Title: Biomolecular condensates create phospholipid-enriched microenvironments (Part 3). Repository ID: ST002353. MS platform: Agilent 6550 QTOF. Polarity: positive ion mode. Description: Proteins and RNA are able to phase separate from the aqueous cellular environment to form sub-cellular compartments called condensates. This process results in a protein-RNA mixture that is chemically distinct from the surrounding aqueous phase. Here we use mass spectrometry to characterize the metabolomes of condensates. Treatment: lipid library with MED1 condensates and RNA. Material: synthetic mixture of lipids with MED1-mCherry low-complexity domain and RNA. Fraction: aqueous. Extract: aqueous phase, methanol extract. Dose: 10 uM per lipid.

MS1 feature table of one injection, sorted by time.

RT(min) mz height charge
25.17 387.251 3.7e3 -
25.17 146.082 2.8e3 -
25.17 305.245 2.6e3 -
25.19 367.223 7.3e3 -
25.19 413.299 5.6e3 -
25.19 209.191 3.6e3 -
25.19 242.219 3.6e3 -
25.19 281.173 2.8e3 -
25.19 181.049 2.8e3 -
25.19 221.152 2.3e3 -
25.20 186.995 5.1e3 -
25.20 371.255 4.8e3 -
25.20 139.094 4.7e3 -
25.20 344.208 3.9e3 -
25.20 244.227 3.1e3 -
25.20 673.117 3.0e3 -
25.20 244.193 2.9e3 -
25.20 205.123 2.6e3 -
25.20 280.196 2.3e3 -
25.20 163.148 2.1e3 -
25.20 302.161 1.9e3 -
25.22 337.062 3.3e4 1
25.22 223.206 4.0e3 -
25.22 345.239 3.2e3 -
25.22 216.161 2.5e3 -
25.22 102.056 1.8e3 -
25.24 629.153 9.4e3 -
25.24 651.135 6.1e3 -
25.24 371.290 4.5e3 -
25.24 279.230 3.5e3 -
25.24 368.257 2.7e3 -
25.24 244.159 2.2e3 -
25.24 216.196 1.9e3 -
25.25 399.321 3.2e3 -
25.25 269.139 2.8e3 -
25.25 643.168 2.6e3 -
25.27 317.057 7.1e3 -
25.27 342.299 3.5e3 -
25.27 179.107 2.3e3 -
25.27 144.116 1.9e3 -
25.27 261.242 1.8e3 -
25.27 415.317 1.7e3 -
25.29 427.281 4.0e3 -
25.29 259.191 3.3e3 -
25.29 231.125 3.1e3 -
25.29 387.283 2.6e3 -
25.29 342.335 1.6e3 -
25.30 375.018 8.2e3 -
25.30 226.191 4.6e3 -
25.30 359.291 2.7e3 -
25.30 385.341 2.6e3 -
25.30 172.074 1.8e3 -
25.32 298.278 2.7e3 -
25.32 288.218 2.4e3 -
25.32 317.245 2.2e3 -
25.32 316.250 2.1e3 -
25.32 389.034 2.1e3 -
25.34 349.018 9.4e3 1
25.34 410.998 4.0e3 -
25.34 357.238 3.2e3 -
25.35 267.268 2.7e3 -
25.35 397.000 2.4e3 -
25.35 193.122 2.2e3 -
25.35 373.234 1.9e3 -
25.35 412.997 1.8e3 -
25.37 449.338 8.4e3 -
25.37 367.051 8.2e3 -
25.37 371.200 5.9e3 -
25.37 167.143 4.7e3 -
25.37 97.065 3.0e3 -
25.37 317.208 2.8e3 -
25.37 199.001 2.6e3 -
25.39 301.213 6.8e3 -
25.39 401.209 5.0e3 -
25.39 689.091 3.2e3 -
25.39 260.186 2.7e3 -
25.39 302.226 2.4e3 -
25.40 353.036 3.2e4 1
25.40 115.075 3.7e3 -
25.40 123.081 2.9e3 -
25.40 230.211 2.8e3 -
25.40 372.317 2.7e3 -
25.40 183.174 2.5e3 -
25.40 352.231 2.2e3 -
25.40 116.107 2.2e3 -
25.42 667.108 7.3e3 -
25.42 646.130 3.9e3 -
25.42 175.001 3.3e3 -
25.42 433.162 3.1e3 -
25.42 157.089 3.0e3 -
25.42 384.347 2.5e3 -
25.42 224.164 2.3e3 -
25.42 299.197 2.3e3 -
25.42 239.236 2.2e3 -
25.42 323.295 2.0e3 -
25.44 211.170 5.1e3 -
25.44 173.117 5.0e3 -
25.44 355.332 4.3e3 -
25.44 411.358 3.9e3 -
25.44 681.124 3.6e3 -
25.44 297.206 3.3e3 -
25.44 262.188 3.1e3 -
25.44 301.249 3.1e3 -
25.44 42.033 2.5e3 -
25.44 413.265 2.4e3 -
25.44 303.230 2.1e3 -
25.45 341.243 7.9e3 -
25.45 197.153 7.0e3 -
25.45 109.101 6.8e3 -
25.45 255.190 6.4e3 -
25.45 201.149 6.0e3 -
25.45 351.227 5.8e3 -
25.45 129.063 5.4e3 -
25.45 343.257 5.4e3 -
25.45 343.294 4.7e3 -
25.45 192.107 4.6e3 -
25.45 286.274 3.8e3 -
25.45 201.111 3.6e3 -
25.45 313.212 3.5e3 -
25.45 369.344 3.4e3 -
25.45 281.210 3.2e3 -
25.45 743.021 3.2e3 -
25.45 412.975 3.1e3 -
25.45 427.315 3.1e3 -
25.45 249.149 3.0e3 -
25.45 348.073 2.8e3 -
25.45 263.236 2.8e3 -
25.45 256.191 2.7e3 -
25.45 137.099 2.5e3 -
25.45 205.126 2.5e3 -
25.45 475.338 2.5e3 -
25.45 685.082 2.4e3 -
25.45 247.169 2.3e3 -
25.45 437.013 2.1e3 -
25.45 188.131 1.9e3 -
25.47 117.114 3.5e4 -
25.47 235.140 1.0e4 -
25.47 191.104 7.5e3 -
25.47 215.164 6.6e3 -
25.47 113.060 6.3e3 -
25.47 313.277 5.4e3 -
25.47 183.138 5.3e3 -
25.47 299.263 4.9e3 -
25.47 243.195 4.8e3 -
25.47 705.064 4.8e3 -
25.47 209.194 4.8e3 -
25.47 357.274 4.5e3 -
25.47 159.103 4.4e3 -
25.47 314.268 4.0e3 -
25.47 355.034 3.5e3 -
25.47 355.258 3.5e3 -
25.47 223.169 3.3e3 -
25.47 357.310 3.2e3 -
25.47 273.219 3.0e3 -
25.47 353.306 2.6e3 -
25.47 373.308 2.6e3 -
25.47 246.171 2.5e3 -
25.47 334.058 2.3e3 -
25.47 241.144 2.3e3 -
25.47 638.101 2.2e3 -
25.49 399.250 1.2e4 -
25.49 153.090 8.4e3 -
25.49 385.235 7.9e3 -
25.49 327.298 7.1e3 -
25.49 421.307 5.6e3 -
25.49 180.109 5.2e3 -
25.49 245.150 4.5e3 -
25.49 287.232 4.0e3 -
25.49 360.026 3.8e3 -
25.49 222.150 3.7e3 -
25.49 189.111 3.7e3 -
25.49 662.105 3.4e3 -
25.49 250.112 3.2e3 -
25.49 328.319 2.9e3 -
25.49 314.304 2.8e3 -
25.49 253.179 2.7e3 -
25.49 101.023 2.6e3 -
25.49 213.113 2.4e3 -
25.49 133.099 2.3e3 -
25.49 668.112 2.3e3 -
25.49 284.264 2.2e3 -
25.49 392.289 2.0e3 -
25.50 189.088 9.3e3 -
25.50 201.088 8.2e3 -
25.50 385.131 7.9e3 -
25.50 155.107 7.5e3 -
25.50 462.116 7.4e3 -
25.50 141.091 6.6e3 -
25.50 99.044 5.7e3 -
25.50 101.060 5.3e3 -
25.50 247.140 5.1e3 -
25.50 259.165 4.6e3 -
25.50 659.142 4.3e3 -
25.50 286.238 4.3e3 -
25.50 317.114 4.3e3 -
25.50 143.080 4.1e3 -
25.50 85.065 3.9e3 -
25.50 178.091 3.7e3 -
25.50 697.099 3.6e3 -
25.50 199.096 3.3e3 -
25.50 259.190 3.2e3 -
25.50 368.253 3.1e3 -
25.50 536.152 3.0e3 -
25.50 312.224 2.9e3 -
25.50 169.159 2.6e3 -
25.50 684.085 2.6e3 -
25.50 302.020 2.4e3 -
25.50 463.364 2.3e3 -
25.52 335.233 2.6e4 1
25.52 185.154 1.3e4 1
25.52 381.239 1.2e4 -
25.52 299.232 7.7e3 -
25.52 337.214 6.8e3 -
25.52 187.132 6.2e3 -
25.52 273.182 5.9e3 -
25.52 285.180 4.6e3 -
25.52 341.312 4.5e3 -
25.52 311.258 4.1e3 -
25.52 342.297 3.5e3 -
25.52 267.158 3.3e3 -
25.52 147.070 3.1e3 -
25.52 409.270 2.8e3 -
25.52 975.173 2.8e3 -
25.52 139.075 2.7e3 -
25.52 359.254 2.7e3 -
25.52 157.975 2.7e3 -
25.52 91.054 2.4e3 -
25.52 387.251 2.3e3 -
25.52 337.310 2.2e3 -
25.54 411.286 3.1e4 1
25.54 143.117 1.3e4 -
25.54 129.102 1.2e4 -
25.54 149.129 1.2e4 -
25.54 313.247 9.2e3 -
25.54 341.279 8.0e3 -
25.54 363.157 7.7e3 -
25.55 198.160 2.6e4 -
25.55 136.940 2.6e4 -
25.55 406.966 1.7e4 -
25.55 38.962 1.6e4 -
25.55 139.122 1.5e4 -
25.55 134.117 1.3e4 -
25.55 206.141 1.3e4 -
25.55 383.026 1.2e4 -
25.55 151.123 9.1e3 -
25.55 196.144 8.1e3 -
25.55 273.049 7.6e3 -
25.57 124.112 3.1e4 -
25.57 118.123 2.8e4 -
25.57 128.118 2.6e4 -
25.57 130.159 2.2e4 -
25.57 192.139 2.0e4 -
25.57 110.096 1.9e4 -
25.57 138.128 1.8e4 -
25.57 142.134 1.7e4 -
25.57 125.108 1.6e4 -
25.57 97.076 1.6e4 -
25.57 238.146 1.3e4 -
25.57 136.112 1.3e4 -
25.57 210.150 1.3e4 -
25.57 123.092 1.3e4 -
25.57 109.075 1.2e4 -
25.57 154.134 1.2e4 -
25.57 699.057 1.0e4 -
25.59 148.114 3.6e4 -
25.59 176.140 3.5e4 -
25.59 74.096 2.5e4 -
25.59 113.107 2.1e4 -
25.59 86.096 2.0e4 -
25.59 90.091 1.7e4 -
25.59 327.263 9.2e3 -
25.59 683.083 9.1e3 -
25.60 661.101 2.0e4 -
25.60 100.087 1.9e4 -
25.60 398.291 1.3e4 -
25.60 119.089 1.3e4 -
25.60 147.116 1.1e4 -
25.60 322.238 1.0e4 -
25.60 383.966 9.1e3 -
25.60 85.075 9.0e3 -
25.60 162.129 6.6e3 -
25.62 379.182 1.6e4 -
25.63 645.127 3.1e4 -
25.63 359.085 1.0e4 -
25.63 667.108 9.1e3 -
25.63 314.269 7.2e3 -
25.63 286.237 6.7e3 -
25.65 356.244 9.1e3 -
25.67 267.231 8.1e3 -
25.68 344.114 8.3e3 -
25.68 286.274 8.3e3 -
25.72 295.190 1.2e4 -
25.72 295.210 1.2e4 -
25.72 225.129 1.0e4 -
25.72 153.091 8.2e3 -
25.72 271.228 7.7e3 -
25.73 264.196 1.2e4 -
25.73 181.159 9.4e3 -
25.75 139.094 9.9e3 -
25.75 285.237 8.9e3 -
25.75 297.242 8.7e3 -
25.75 115.076 8.2e3 -
25.77 923.013 1.0e4 -
25.77 139.111 1.0e4 -
25.77 311.294 9.6e3 -
25.78 421.335 1.3e4 -
25.80 253.215 1.1e4 -
25.82 296.106 9.3e3 -
25.83 295.201 1.4e4 -
25.83 171.102 1.3e4 -
25.85 349.018 1.1e4 -
25.85 209.190 1.1e4 -
25.85 157.086 9.7e3 -
25.88 243.195 1.2e4 -
25.93 211.169 1.2e4 -
25.93 155.070 1.2e4 -
25.93 272.258 1.2e4 -
25.93 317.057 1.2e4 -
25.95 129.057 1.1e4 -
25.95 232.155 1.1e4 -
25.96 343.231 1.3e4 -
25.98 363.253 1.1e4 -
25.98 344.207 1.1e4 -
26.03 316.175 1.2e4 -
26.05 225.185 1.2e4 -
26.08 201.112 1.2e4 -
26.10 229.086 1.4e4 -
26.13 295.190 1.5e4 -
26.15 129.055 1.3e4 -
26.15 217.082 1.1e4 -
26.16 347.013 1.5e4 -
26.16 296.106 1.2e4 -
26.18 358.222 1.6e4 -
26.18 243.195 1.3e4 -
26.18 209.190 1.2e4 -
26.20 181.122 1.2e4 -
26.21 278.211 1.5e4 -
26.21 267.195 1.3e4 -
26.31 255.194 1.4e4 -
26.31 225.147 1.4e4 -
26.33 185.117 1.4e4 -
26.33 171.102 1.3e4 -
26.33 159.101 1.3e4 -
26.36 215.128 1.5e4 -
26.36 195.137 1.4e4 -
26.36 155.070 1.3e4 -
26.38 163.039 1.4e4 -
26.39 313.144 1.6e4 -
26.39 251.237 1.3e4 -
26.43 199.133 1.3e4 -
26.45 296.106 1.3e4 -
26.46 229.179 1.6e4 -
26.46 269.210 1.5e4 -
26.46 227.166 1.5e4 -
26.46 201.112 1.4e4 -
26.51 218.139 1.3e4 -
26.51 129.056 1.3e4 -
26.51 239.163 1.3e4 -
26.56 209.154 1.6e4 -
26.58 167.106 1.3e4 -
26.58 229.086 1.3e4 -
26.59 227.128 1.4e4 -
26.59 155.071 1.3e4 -
26.59 195.101 1.2e4 -
26.61 225.147 1.3e4 -
26.64 159.072 1.3e4 -
26.66 225.185 1.2e4 -
26.71 241.180 1.6e4 -
26.76 295.200 1.5e4 -
26.81 185.117 1.3e4 -
26.86 255.194 1.5e4 -
26.91 157.122 1.3e4 -
26.93 297.278 1.6e4 -
26.94 191.105 1.6e4 -
26.94 159.101 1.5e4 -
26.97 237.221 1.5e4 -
26.99 199.132 1.5e4 -
27.06 195.137 1.4e4 -
27.09 255.194 1.3e4 -
27.11 227.128 1.4e4 -
27.11 347.013 1.4e4 -
27.11 217.082 1.3e4 -
27.12 269.210 1.4e4 -
27.19 171.101 1.5e4 -
27.25 278.211 1.4e4 -
27.34 297.278 1.4e4 -
27.34 211.169 1.3e4 -
27.37 229.179 1.4e4 -
27.39 217.082 1.5e4 -
27.40 163.038 1.3e4 -
27.42 199.132 1.2e4 -
27.50 171.102 1.3e4 -
27.52 195.137 1.5e4 -
27.52 347.012 1.3e4 -
27.54 218.139 1.3e4 -
27.55 237.221 1.5e4 -
27.59 358.222 1.5e4 -
27.64 371.316 1.5e4 -
27.64 295.200 1.4e4 -
27.64 129.055 1.3e4 -
